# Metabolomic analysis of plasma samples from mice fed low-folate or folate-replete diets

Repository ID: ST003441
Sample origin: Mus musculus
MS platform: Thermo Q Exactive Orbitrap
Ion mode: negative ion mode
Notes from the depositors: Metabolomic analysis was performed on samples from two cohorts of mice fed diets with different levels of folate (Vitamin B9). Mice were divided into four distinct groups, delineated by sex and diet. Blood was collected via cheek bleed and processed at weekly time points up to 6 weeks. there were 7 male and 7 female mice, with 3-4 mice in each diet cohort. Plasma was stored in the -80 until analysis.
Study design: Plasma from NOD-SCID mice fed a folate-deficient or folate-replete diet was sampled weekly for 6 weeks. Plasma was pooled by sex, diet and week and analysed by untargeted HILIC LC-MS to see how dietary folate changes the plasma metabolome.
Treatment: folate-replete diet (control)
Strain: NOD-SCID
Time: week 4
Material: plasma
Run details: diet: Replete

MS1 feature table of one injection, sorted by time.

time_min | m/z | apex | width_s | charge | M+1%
6.74 | 126.987 | 3.6e5 | 4 | - | -
6.74 | 126.020 | 2.0e5 | 13 | - | -
6.74 | 249.008 | 1.4e5 | 13 | - | -
6.74 | 239.141 | 1.4e5 | 152 | - | -
6.74 | 301.141 | 1.0e5 | 20 | - | -
6.74 | 127.052 | 7.6e4 | 16 | - | -
6.74 | 325.185 | 4.2e4 | 73 | - | -
6.74 | 725.515 | 3.3e4 | 18 | - | -
6.76 | 294.766 | 2.4e5 | 46 | - | -
6.76 | 376.935 | 9.1e4 | 18 | - | -
6.76 | 180.053 | 6.2e4 | 15 | - | -
6.76 | 141.067 | 6.1e4 | 18 | - | -
6.76 | 110.036 | 3.8e4 | 14 | - | -
6.76 | 135.945 | 3.7e4 | 137 | - | -
6.76 | 117.056 | 3.7e4 | 89 | - | -
6.78 | 303.120 | 2.1e5 | 19 | 1 | 18
6.78 | 292.768 | 1.5e5 | 44 | - | -
6.78 | 124.986 | 1.2e5 | 12 | - | -
6.78 | 79.957 | 1.1e5 | 7 | - | -
6.78 | 285.046 | 6.6e4 | 16 | - | -
6.78 | 277.074 | 6.2e4 | 14 | - | -
6.78 | 346.083 | 5.3e4 | 9 | - | -
6.78 | 378.965 | 4.6e4 | 15 | - | -
6.78 | 163.051 | 4.5e4 | 13 | - | -
6.78 | 134.028 | 4.3e4 | 7 | - | -
6.78 | 209.828 | 4.1e4 | 64 | - | -
6.78 | 766.545 | 3.9e4 | 26 | - | -
6.78 | 114.902 | 3.8e4 | 98 | - | -
6.78 | 158.046 | 3.5e4 | 8 | - | -
6.80 | 173.046 | 8.7e4 | 141 | - | -
6.80 | 298.957 | 7.9e4 | 16 | - | -
6.80 | 201.018 | 6.4e4 | 12 | - | -
6.80 | 312.113 | 5.1e4 | 14 | - | -
6.80 | 186.018 | 3.8e4 | 27 | - | -
6.82 | 345.013 | 2.5e5 | 16 | 1 | 16
6.82 | 163.056 | 1.9e5 | 11 | 1 | 16
6.82 | 199.038 | 1.7e5 | 13 | - | -
6.82 | 308.078 | 1.5e5 | 16 | 1 | 19
6.82 | 71.014 | 8.5e4 | 20 | - | -
6.82 | 301.006 | 8.5e4 | 19 | - | -
6.82 | 187.025 | 6.6e4 | 24 | - | -
6.82 | 160.992 | 6.3e4 | 13 | - | -
6.82 | 294.102 | 4.6e4 | 19 | - | -
6.82 | 314.730 | 4.4e4 | 33 | - | -
6.82 | 90.954 | 4.3e4 | 19 | - | -
6.82 | 249.025 | 4.0e4 | 6 | - | -
6.82 | 383.699 | 3.6e4 | 34 | - | -
6.82 | 221.183 | 3.3e4 | 94 | - | -
6.83 | 223.009 | 4.5e5 | 15 | - | -
6.83 | 173.057 | 4.4e5 | 14 | 1 | 8
6.83 | 367.038 | 4.2e5 | 11 | 1 | 11
6.83 | 335.116 | 3.0e5 | 11 | 1 | 14
6.83 | 300.987 | 2.7e5 | 16 | - | -
6.83 | 125.991 | 2.2e5 | 12 | - | -
6.83 | 196.073 | 2.2e5 | 15 | - | -
6.83 | 267.035 | 2.1e5 | 15 | - | -
6.83 | 290.093 | 1.7e5 | 11 | - | -
6.83 | 79.957 | 1.7e5 | 9 | - | -
6.83 | 131.035 | 1.7e5 | 15 | - | -
6.83 | 145.051 | 1.2e5 | 18 | - | -
6.83 | 143.035 | 1.2e5 | 15 | - | -
6.83 | 217.053 | 1.1e5 | 14 | - | -
6.83 | 116.036 | 9.6e4 | 14 | - | -
6.83 | 199.098 | 9.0e4 | 48 | - | -
6.83 | 265.148 | 8.3e4 | 62 | - | -
6.83 | 334.120 | 7.8e4 | 11 | - | -
6.83 | 349.113 | 6.5e4 | 12 | - | -
6.83 | 201.035 | 6.4e4 | 13 | - | -
6.83 | 295.141 | 6.3e4 | 15 | - | -
6.83 | 127.040 | 5.7e4 | 21 | - | -
6.83 | 159.078 | 5.6e4 | 16 | - | -
6.83 | 74.025 | 5.3e4 | 50 | - | -
6.83 | 404.980 | 4.1e4 | 8 | - | -
6.83 | 413.094 | 3.8e4 | 6 | - | -
6.83 | 99.045 | 3.4e4 | 75 | - | -
6.83 | 145.032 | 3.4e4 | 14 | - | -
6.83 | 88.041 | 3.3e4 | 9 | - | -
6.85 | 185.043 | 4.5e5 | 14 | - | -
6.85 | 247.064 | 4.4e5 | 11 | 1 | 10
6.85 | 225.036 | 1.6e5 | 16 | - | -
6.85 | 222.013 | 1.2e5 | 14 | - | -
6.85 | 246.067 | 1.1e5 | 11 | - | -
6.85 | 285.800 | 1.0e5 | 140 | - | -
6.85 | 202.969 | 8.0e4 | 14 | - | -
6.85 | 299.990 | 6.8e4 | 15 | - | -
6.85 | 367.152 | 6.8e4 | 14 | - | -
6.85 | 431.105 | 6.6e4 | 11 | - | -
6.85 | 229.034 | 6.4e4 | 13 | - | -
6.85 | 266.039 | 6.3e4 | 11 | - | -
6.85 | 261.079 | 6.0e4 | 14 | - | -
6.85 | 311.043 | 5.5e4 | 11 | - | -
6.85 | 264.088 | 5.3e4 | 18 | - | -
6.85 | 225.969 | 5.2e4 | 11 | - | -
6.85 | 405.146 | 4.9e4 | 16 | - | -
6.85 | 133.087 | 4.9e4 | 152 | - | -
6.85 | 203.042 | 4.7e4 | 13 | - | -
6.85 | 445.016 | 4.6e4 | 9 | - | -
6.85 | 312.732 | 4.1e4 | 61 | - | -
6.85 | 764.570 | 3.6e4 | 48 | - | -
6.87 | 113.025 | 3.8e5 | 14 | - | -
6.87 | 93.046 | 2.2e5 | 15 | - | -
6.87 | 387.078 | 1.9e5 | 12 | - | -
6.87 | 130.051 | 1.5e5 | 16 | - | -
6.87 | 124.998 | 8.9e4 | 11 | - | -
6.87 | 125.028 | 8.1e4 | 12 | - | -
6.87 | 289.017 | 7.9e4 | 18 | - | -
6.87 | 374.150 | 7.8e4 | 15 | - | -
6.87 | 386.082 | 7.7e4 | 8 | - | -
6.87 | 83.014 | 7.6e4 | 16 | - | -
6.87 | 344.017 | 7.2e4 | 16 | - | -
6.87 | 112.041 | 7.1e4 | 8 | - | -
6.87 | 89.027 | 6.5e4 | 12 | - | -
6.87 | 499.185 | 6.3e4 | 7 | - | -
6.87 | 298.762 | 5.6e4 | 39 | - | -
6.87 | 305.019 | 5.4e4 | 12 | - | -
6.87 | 241.010 | 5.2e4 | 12 | - | -
6.87 | 336.080 | 4.3e4 | 12 | - | -
6.87 | 213.187 | 4.1e4 | 18 | - | -
6.87 | 219.019 | 3.8e4 | 12 | - | -
6.87 | 189.058 | 3.5e4 | 8 | - | -
6.87 | 371.067 | 3.4e4 | 98 | - | -
6.89 | 101.025 | 4.1e5 | 14 | - | -
6.89 | 318.997 | 1.4e5 | 16 | - | -
6.89 | 222.099 | 7.1e4 | 19 | - | -
6.89 | 234.935 | 6.8e4 | 14 | - | -
6.89 | 203.054 | 6.3e4 | 14 | - | -
6.89 | 125.025 | 5.9e4 | 16 | - | -
6.89 | 97.030 | 4.6e4 | 15 | - | -
6.89 | 370.066 | 4.4e4 | 7 | - | -
6.89 | 202.120 | 4.2e4 | 15 | - | -
6.89 | 236.932 | 4.1e4 | 9 | - | -
6.89 | 124.999 | 3.5e4 | 8 | - | -
6.89 | 216.057 | 3.5e4 | 12 | - | -
6.91 | 167.035 | 9.5e4 | 12 | - | -
6.91 | 278.125 | 7.4e4 | 16 | - | -
6.91 | 187.867 | 5.8e4 | 110 | - | -
6.91 | 317.019 | 5.5e4 | 16 | - | -
6.91 | 243.057 | 4.8e4 | 6 | - | -
6.91 | 318.001 | 4.5e4 | 9 | - | -
6.91 | 149.010 | 4.4e4 | 124 | - | -
6.91 | 158.083 | 4.3e4 | 18 | - | -
6.91 | 207.069 | 4.1e4 | 13 | - | -
6.91 | 100.041 | 4.0e4 | 48 | - | -
6.91 | 269.104 | 3.8e4 | 132 | - | -
6.91 | 166.062 | 3.8e4 | 18 | - | -
6.91 | 126.056 | 3.7e4 | 39 | - | -
6.91 | 223.135 | 3.5e4 | 47 | - | -
6.93 | 207.831 | 2.4e5 | 110 | - | -
6.93 | 122.976 | 1.4e5 | 57 | - | -
6.93 | 287.798 | 5.5e4 | 86 | - | -
6.93 | 257.115 | 5.3e4 | 18 | - | -
6.93 | 276.800 | 5.1e4 | 106 | - | -
6.93 | 454.151 | 3.6e4 | 9 | - | -
6.95 | 153.031 | 4.8e5 | 16 | 1 | 7
6.95 | 369.061 | 3.1e5 | 9 | - | -
6.95 | 172.008 | 1.3e5 | 12 | - | -
6.95 | 173.093 | 8.3e4 | 15 | - | -
6.95 | 174.017 | 6.1e4 | 12 | - | -
6.95 | 94.982 | 4.8e4 | 11 | - | -
6.95 | 244.060 | 4.8e4 | 11 | - | -
6.95 | 185.023 | 3.4e4 | 11 | - | -
6.97 | 146.083 | 5.0e5 | 14 | - | -
6.97 | 216.100 | 2.6e5 | 14 | - | -
6.97 | 265.045 | 2.2e5 | 12 | - | -
6.97 | 185.869 | 6.3e4 | 110 | - | -
6.97 | 183.042 | 4.1e4 | 13 | - | -
6.97 | 135.971 | 3.7e4 | 38 | - | -
6.99 | 110.025 | 4.1e4 | 70 | - | -
6.99 | 231.088 | 3.8e4 | 21 | - | -
7.01 | 305.038 | 3.9e4 | 8 | - | -
7.03 | 230.104 | 2.5e5 | 18 | 1 | 15
7.03 | 161.010 | 9.8e4 | 14 | - | -
7.03 | 287.151 | 3.4e4 | 8 | - | -
7.03 | 159.030 | 3.4e4 | 18 | - | -
7.05 | 376.072 | 9.9e4 | 14 | - | -
7.07 | 221.067 | 7.0e4 | 18 | - | -
7.07 | 283.802 | 6.9e4 | 113 | - | -
7.07 | 358.881 | 5.0e4 | 47 | - | -
7.09 | 232.925 | 2.2e5 | 82 | - | -
7.09 | 173.958 | 1.5e5 | 41 | 1 | 18
7.09 | 189.077 | 7.5e4 | 32 | - | -
7.09 | 155.947 | 7.3e4 | 27 | - | -
7.09 | 162.961 | 5.2e4 | 54 | - | -
7.09 | 569.167 | 3.7e4 | 58 | - | -
7.09 | 851.073 | 3.7e4 | 11 | - | -
7.11 | 174.955 | 9.6e4 | 38 | - | -
7.11 | 92.022 | 4.2e4 | 162 | - | -
7.11 | 130.931 | 3.6e4 | 13 | - | -
7.11 | 228.932 | 3.6e4 | 34 | - | -
7.11 | 281.151 | 3.5e4 | 97 | - | -
7.13 | 128.072 | 1.9e5 | 13 | - | -
7.13 | 143.047 | 1.5e5 | 12 | - | -
7.13 | 759.859 | 5.7e4 | 8 | - | -
7.13 | 215.068 | 4.3e4 | 17 | - | -
7.13 | 860.544 | 3.8e4 | 25 | - | -
7.15 | 221.801 | 3.5e5 | 71 | - | -
7.15 | 233.078 | 1.5e5 | 12 | - | -
7.15 | 157.026 | 9.1e4 | 12 | - | -
7.15 | 116.067 | 8.6e4 | 5 | - | -
7.15 | 298.914 | 7.7e4 | 40 | - | -
7.15 | 280.904 | 5.3e4 | 41 | - | -
7.15 | 869.552 | 4.7e4 | 18 | - | -
7.15 | 384.179 | 4.0e4 | 17 | - | -
7.15 | 194.119 | 3.5e4 | 47 | - | -
7.17 | 293.115 | 5.0e5 | 15 | 1 | 17
7.17 | 75.009 | 2.5e5 | 13 | - | -
7.17 | 107.934 | 2.3e5 | 220 | - | -
7.17 | 116.067 | 1.3e5 | 9 | - | -
7.17 | 869.412 | 8.3e4 | 9 | - | -
7.17 | 227.794 | 7.1e4 | 67 | - | -
7.17 | 281.113 | 6.1e4 | 22 | - | -
7.17 | 241.120 | 5.7e4 | 15 | - | -
7.17 | 153.092 | 5.3e4 | 52 | - | -
7.17 | 296.074 | 4.6e4 | 8 | - | -
7.17 | 377.143 | 4.2e4 | 61 | - | -
7.17 | 269.055 | 3.8e4 | 6 | - | -
7.19 | 129.020 | 4.2e5 | 25 | - | -
7.19 | 290.038 | 7.4e4 | 15 | - | -
7.19 | 194.069 | 6.7e4 | 13 | - | -
7.19 | 342.136 | 5.2e4 | 133 | - | -
7.21 | 225.796 | 2.8e5 | 70 | - | -
7.21 | 127.077 | 1.5e5 | 18 | - | -
7.21 | 310.130 | 9.1e4 | 123 | - | -
7.21 | 242.104 | 4.9e4 | 69 | - | -
7.21 | 223.109 | 3.8e4 | 28 | - | -
7.21 | 147.067 | 3.4e4 | 13 | - | -
7.23 | 223.799 | 4.8e5 | 70 | - | -
7.23 | 217.109 | 4.2e5 | 17 | 1 | 10
7.23 | 171.067 | 3.2e5 | 17 | 1 | 11
7.23 | 869.269 | 1.5e5 | 8 | - | -
7.23 | 168.078 | 1.1e5 | 14 | - | -
7.23 | 197.082 | 7.9e4 | 21 | - | -
7.23 | 113.036 | 7.7e4 | 17 | - | -
7.23 | 121.082 | 7.3e4 | 14 | - | -
7.23 | 117.069 | 6.9e4 | 14 | - | -
7.23 | 254.104 | 5.4e4 | 75 | - | -
7.23 | 262.029 | 3.4e4 | 8 | - | -
7.25 | 869.126 | 1.9e5 | 41 | - | -
7.25 | 198.865 | 1.4e5 | 145 | - | -
7.25 | 868.267 | 1.0e5 | 9 | - | -
7.25 | 215.057 | 7.8e4 | 92 | - | -
7.25 | 344.147 | 6.8e4 | 21 | - | -
7.25 | 760.234 | 6.2e4 | 26 | - | -
7.25 | 274.130 | 4.4e4 | 14 | - | -
7.25 | 190.073 | 3.9e4 | 12 | - | -
7.25 | 204.914 | 3.6e4 | 41 | - | -
7.27 | 250.073 | 3.1e5 | 17 | 1 | 16
7.27 | 868.411 | 2.5e5 | 28 | - | -
7.27 | 248.925 | 1.8e5 | 13 | - | -
7.27 | 250.923 | 1.1e5 | 15 | - | -
7.27 | 152.024 | 7.4e4 | 14 | - | -
7.27 | 255.133 | 6.7e4 | 14 | - | -
7.27 | 116.104 | 4.3e4 | 15 | - | -
7.27 | 390.982 | 3.9e4 | 26 | - | -
7.29 | 868.840 | 4.4e5 | 37 | - | -
7.29 | 868.983 | 3.7e5 | 38 | - | -
7.29 | 868.550 | 3.1e5 | 32 | - | -
7.29 | 632.176 | 2.3e5 | 131 | 1 | 42
7.29 | 294.994 | 1.5e5 | 17 | - | -
7.29 | 372.972 | 1.4e5 | 17 | - | -
7.29 | 364.982 | 1.2e5 | 11 | - | -
7.29 | 165.093 | 9.5e4 | 152 | - | -
7.29 | 366.980 | 5.8e4 | 12 | - | -
7.29 | 152.987 | 4.8e4 | 18 | - | -
7.29 | 908.675 | 4.4e4 | 43 | 2 | 79
7.29 | 216.088 | 4.0e4 | 27 | - | -
7.29 | 320.897 | 3.7e4 | 37 | - | -
7.29 | 371.976 | 3.5e4 | 18 | - | -
7.31 | 868.697 | 4.7e5 | 37 | - | -
7.31 | 239.959 | 1.3e5 | 15 | - | -
7.31 | 760.110 | 7.9e4 | 17 | - | -
7.31 | 241.957 | 5.6e4 | 15 | - | -
7.31 | 188.940 | 4.4e4 | 64 | - | -
7.31 | 293.998 | 3.7e4 | 21 | - | -
7.31 | 222.099 | 3.7e4 | 9 | - | -
7.33 | 206.047 | 1.2e5 | 65 | - | -
7.33 | 729.489 | 3.6e4 | 9 | - | -
7.33 | 302.137 | 3.5e4 | 18 | - | -
7.35 | 94.983 | 5.0e4 | 7 | - | -
7.35 | 729.059 | 4.5e4 | 7 | - | -
7.35 | 259.921 | 4.1e4 | 94 | - | -
7.37 | 165.077 | 1.1e5 | 12 | - | -
7.37 | 181.037 | 8.4e4 | 14 | - | -
7.37 | 79.957 | 5.1e4 | 72 | - | -
7.37 | 319.068 | 4.1e4 | 18 | - | -
7.37 | 253.093 | 3.6e4 | 12 | - | -
7.37 | 219.172 | 3.4e4 | 32 | - | -
7.38 | 304.067 | 1.7e5 | 15 | - | -
7.38 | 729.202 | 5.0e4 | 28 | - | -
7.38 | 908.925 | 3.3e4 | 22 | - | -
7.40 | 729.345 | 6.8e4 | 26 | - | -
7.40 | 150.042 | 4.3e4 | 12 | - | -
7.40 | 493.173 | 4.1e4 | 14 | - | -
7.40 | 364.085 | 3.8e4 | 11 | - | -
7.42 | 173.057 | 4.9e5 | 13 | - | -
7.42 | 326.962 | 1.7e5 | 12 | - | -
7.42 | 174.978 | 5.6e4 | 13 | - | -
7.42 | 909.555 | 4.5e4 | 47 | - | -
7.42 | 851.406 | 4.5e4 | 26 | - | -
7.42 | 325.145 | 3.8e4 | 12 | - | -
7.42 | 344.060 | 3.3e4 | 14 | - | -
7.44 | 300.040 | 2.1e5 | 66 | 1 | 12
7.44 | 366.081 | 2.0e5 | 18 | - | -
7.44 | 187.098 | 1.7e5 | 21 | - | -
7.44 | 238.128 | 9.1e4 | 142 | - | -
7.44 | 850.906 | 8.5e4 | 27 | 3 | 101
7.44 | 201.077 | 6.2e4 | 123 | - | -
7.44 | 156.067 | 4.3e4 | 76 | - | -
7.44 | 376.137 | 4.2e4 | 25 | - | -
7.44 | 436.089 | 4.1e4 | 8 | - | -
7.46 | 175.073 | 1.7e5 | 13 | - | -
7.46 | 345.024 | 1.5e5 | 12 | - | -
7.46 | 404.939 | 7.6e4 | 12 | - | -
7.46 | 851.073 | 7.2e4 | 39 | - | -
7.46 | 96.985 | 4.5e4 | 147 | - | -
7.46 | 215.104 | 4.3e4 | 19 | - | -
7.46 | 134.973 | 4.2e4 | 40 | - | -
7.48 | 238.109 | 1.8e5 | 142 | - | -
7.48 | 402.135 | 1.7e5 | 21 | - | -
7.48 | 132.067 | 1.4e5 | 14 | - | -
7.48 | 140.072 | 1.1e5 | 140 | - | -
7.48 | 310.903 | 6.7e4 | 32 | - | -
7.48 | 219.099 | 3.4e4 | 27 | - | -
7.50 | 288.022 | 1.1e5 | 11 | - | -
7.50 | 298.094 | 1.0e5 | 13 | - | -
7.50 | 251.102 | 9.5e4 | 9 | - | -
7.50 | 119.067 | 5.6e4 | 13 | - | -
7.50 | 833.523 | 3.7e4 | 82 | - | -
7.50 | 294.036 | 3.7e4 | 8 | - | -
7.50 | 244.120 | 3.5e4 | 83 | - | -
7.52 | 870.220 | 6.4e4 | 24 | - | -
7.52 | 257.116 | 3.8e4 | 9 | - | -
7.52 | 884.544 | 3.5e4 | 83 | - | -
7.54 | 292.892 | 1.3e5 | 24 | - | -
7.54 | 871.271 | 4.0e4 | 7 | - | -
7.56 | 114.936 | 4.5e5 | 60 | - | -
7.56 | 105.936 | 4.2e5 | 162 | - | -
7.58 | 386.183 | 5.3e4 | 87 | - | -
7.60 | 187.109 | 4.3e5 | 13 | 1 | 9
7.60 | 381.204 | 6.1e4 | 85 | - | -
7.62 | 376.072 | 2.7e5 | 15 | 1 | 16
7.62 | 869.619 | 1.8e5 | 15 | - | -
7.62 | 215.141 | 6.5e4 | 9 | - | -
7.64 | 966.689 | 2.8e5 | 35 | - | -
7.64 | 869.519 | 1.1e5 | 12 | - | -
7.64 | 850.738 | 6.2e4 | 6 | - | -
7.64 | 421.080 | 5.2e4 | 14 | - | -
7.64 | 113.061 | 3.8e4 | 107 | - | -
7.66 | 151.062 | 2.1e5 | 12 | - | -
7.66 | 249.008 | 8.2e4 | 17 | - | -
7.66 | 333.013 | 6.8e4 | 12 | - | -
7.66 | 308.014 | 5.3e4 | 19 | - | -
7.66 | 427.087 | 3.9e4 | 9 | - | -
7.66 | 217.072 | 3.7e4 | 58 | - | -
7.68 | 966.800 | 3.3e5 | 21 | - | -
7.68 | 869.720 | 2.6e5 | 22 | - | -
7.68 | 242.042 | 1.8e5 | 20 | - | -
7.68 | 405.105 | 1.7e5 | 14 | - | -
7.68 | 870.119 | 1.3e5 | 12 | - | -
7.68 | 271.094 | 8.6e4 | 22 | - | -
7.68 | 269.000 | 8.3e4 | 14 | - | -
7.68 | 159.030 | 5.9e4 | 13 | - | -
7.68 | 862.560 | 4.5e4 | 60 | - | -
7.68 | 400.101 | 4.5e4 | 7 | - | -
7.68 | 392.147 | 4.0e4 | 9 | - | -
7.68 | 180.131 | 3.6e4 | 14 | - | -
7.68 | 939.647 | 3.5e4 | 12 | - | -
7.70 | 269.115 | 2.5e5 | 18 | 1 | 16
7.70 | 142.999 | 2.4e5 | 25 | - | -
7.70 | 869.920 | 2.1e5 | 7 | - | -
7.70 | 966.355 | 2.1e5 | 30 | - | -
7.70 | 401.183 | 1.8e5 | 13 | - | -
7.70 | 119.050 | 1.2e5 | 14 | - | -
7.70 | 795.242 | 1.1e5 | 13 | 1 | 57
7.70 | 409.125 | 1.0e5 | 11 | - | -
7.70 | 218.023 | 1.0e5 | 17 | - | -
7.70 | 594.212 | 7.9e4 | 12 | - | -
7.70 | 870.320 | 6.7e4 | 13 | - | -
7.70 | 369.111 | 6.1e4 | 21 | - | -
7.70 | 227.093 | 6.0e4 | 139 | - | -
7.70 | 349.152 | 5.3e4 | 9 | - | -
7.70 | 413.137 | 4.7e4 | 21 | - | -
7.70 | 389.169 | 4.4e4 | 12 | - | -
7.70 | 98.398 | 4.3e4 | 34 | - | -
7.70 | 310.097 | 4.2e4 | 13 | - | -
7.72 | 364.060 | 4.4e5 | 13 | 1 | 13
7.72 | 189.091 | 3.4e5 | 13 | - | -
7.72 | 163.041 | 2.5e5 | 14 | - | -
7.72 | 432.010 | 6.7e4 | 13 | - | -
7.72 | 604.239 | 5.6e4 | 9 | - | -
7.72 | 243.088 | 5.3e4 | 132 | - | -
7.72 | 328.156 | 4.5e4 | 56 | - | -
7.72 | 236.025 | 3.7e4 | 14 | - | -
7.72 | 267.109 | 3.4e4 | 13 | - | -
7.74 | 168.078 | 3.0e5 | 14 | - | -
7.74 | 212.076 | 2.6e5 | 17 | - | -
7.74 | 399.098 | 1.9e5 | 12 | - | -
7.74 | 217.120 | 1.8e5 | 11 | - | -
7.74 | 870.020 | 1.5e5 | 24 | - | -
7.74 | 403.178 | 1.2e5 | 12 | - | -
